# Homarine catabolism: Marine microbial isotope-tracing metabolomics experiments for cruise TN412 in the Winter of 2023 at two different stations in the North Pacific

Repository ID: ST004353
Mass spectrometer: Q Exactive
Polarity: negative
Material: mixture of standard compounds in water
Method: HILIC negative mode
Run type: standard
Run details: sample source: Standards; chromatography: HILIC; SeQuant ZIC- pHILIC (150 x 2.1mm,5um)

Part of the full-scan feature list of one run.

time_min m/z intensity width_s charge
24.64 126.019 1.5e5 26 -
24.64 135.055 1.5e5 43 -
24.64 79.029 1.4e5 37 -
24.64 190.062 9.1e4 26 -
24.64 160.062 8.2e4 30 -
24.64 90.019 8.1e4 10 -
24.64 209.068 7.7e4 30 -
24.64 99.055 7.4e4 24 -
24.64 218.068 6.9e4 9 -
24.64 88.039 6.8e4 16 -
24.64 165.077 6.6e4 26 -
24.64 142.040 6.5e4 26 -
24.64 198.052 6.4e4 17 -
24.64 207.088 6.2e4 46 -
24.64 115.029 6.2e4 30 -
24.64 80.024 5.4e4 9 -
24.64 206.068 5.4e4 25 -
24.64 153.041 4.9e4 44 -
24.64 112.022 4.8e4 11 -
24.64 169.025 4.7e4 7 -
24.64 208.072 4.4e4 24 -
24.64 235.084 4.0e4 12 -
24.65 94.004 2.0e5 27 -
24.65 137.046 1.9e5 12 -
24.65 102.019 1.8e5 28 -
24.65 128.034 1.2e5 48 -
24.65 124.014 1.2e5 26 -
24.65 108.056 1.0e5 13 -
24.65 158.035 9.2e4 53 -
24.65 141.066 8.3e4 19 -
24.65 146.071 7.5e4 27 -
24.65 195.052 7.2e4 38 -
24.65 183.041 6.7e4 20 -
24.65 93.045 6.4e4 59 -
24.65 144.029 6.1e4 38 -
24.65 223.083 6.0e4 27 -
24.65 268.919 5.9e4 21 -
24.65 157.061 5.8e4 20 -
24.65 132.029 4.2e4 12 -
24.67 174.974 6.0e4 40 -
24.67 197.068 5.5e4 15 -
24.67 126.066 4.2e4 14 -
24.68 122.967 1.5e5 22 -
24.68 166.957 8.7e4 18 -
24.68 304.921 7.6e4 10 -
24.68 199.062 5.9e4 39 -
24.68 116.958 5.6e4 20 -
24.68 161.035 4.7e4 8 -
24.68 162.078 4.5e4 19 -
24.68 146.024 4.0e4 7 -
24.70 180.077 9.7e4 25 -
24.70 128.046 7.0e4 27 -
24.72 112.039 1.8e5 22 -
24.72 99.008 8.2e4 41 -
24.72 103.003 7.6e4 31 -
24.72 181.073 7.3e4 26 -
24.72 117.030 6.6e4 33 -
24.72 119.060 6.6e4 32 -
24.73 99.044 3.6e4 7 -
24.75 61.036 7.2e4 13 -
24.75 269.419 4.9e4 6 -
24.75 330.901 4.0e4 10 -
24.76 228.932 4.8e4 19 -
24.78 190.073 8.0e4 26 -
24.78 172.062 7.5e4 32 -
24.78 169.061 7.4e4 14 -
24.78 96.044 5.7e4 21 -
24.78 281.909 5.4e4 7 -
24.78 114.030 5.3e4 27 -
24.78 312.902 5.0e4 12 -
24.78 199.170 4.3e4 7 -
24.78 123.976 3.8e4 8 -
24.79 117.018 1.8e5 25 -
24.79 112.051 8.5e4 26 -
24.79 61.027 8.3e4 48 -
24.79 310.904 6.1e4 16 -
24.79 239.923 5.9e4 26 -
24.79 84.044 5.6e4 45 -
24.79 143.035 4.8e4 20 -
24.79 122.071 3.5e4 9 -
24.81 191.057 1.9e5 13 -
24.81 170.056 1.1e5 13 -
24.81 248.922 1.1e5 28 -
24.81 130.014 8.0e4 20 -
24.81 221.068 7.5e4 24 -
24.81 166.025 7.2e4 27 -
24.81 142.040 6.5e4 15 -
24.81 206.057 5.0e4 5 -
24.81 138.038 4.4e4 14 -
24.81 212.132 4.0e4 10 -
24.82 133.059 6.4e4 12 -
24.82 218.068 5.4e4 13 -
24.82 76.969 4.7e4 11 -
24.82 174.041 3.0e4 9 -
24.84 185.046 4.7e4 33 -
24.84 176.065 3.9e4 12 -
24.85 216.089 7.5e4 56 -
24.85 117.045 5.8e4 40 -
24.85 83.032 5.2e4 14 -
24.87 112.003 1.4e5 9 -
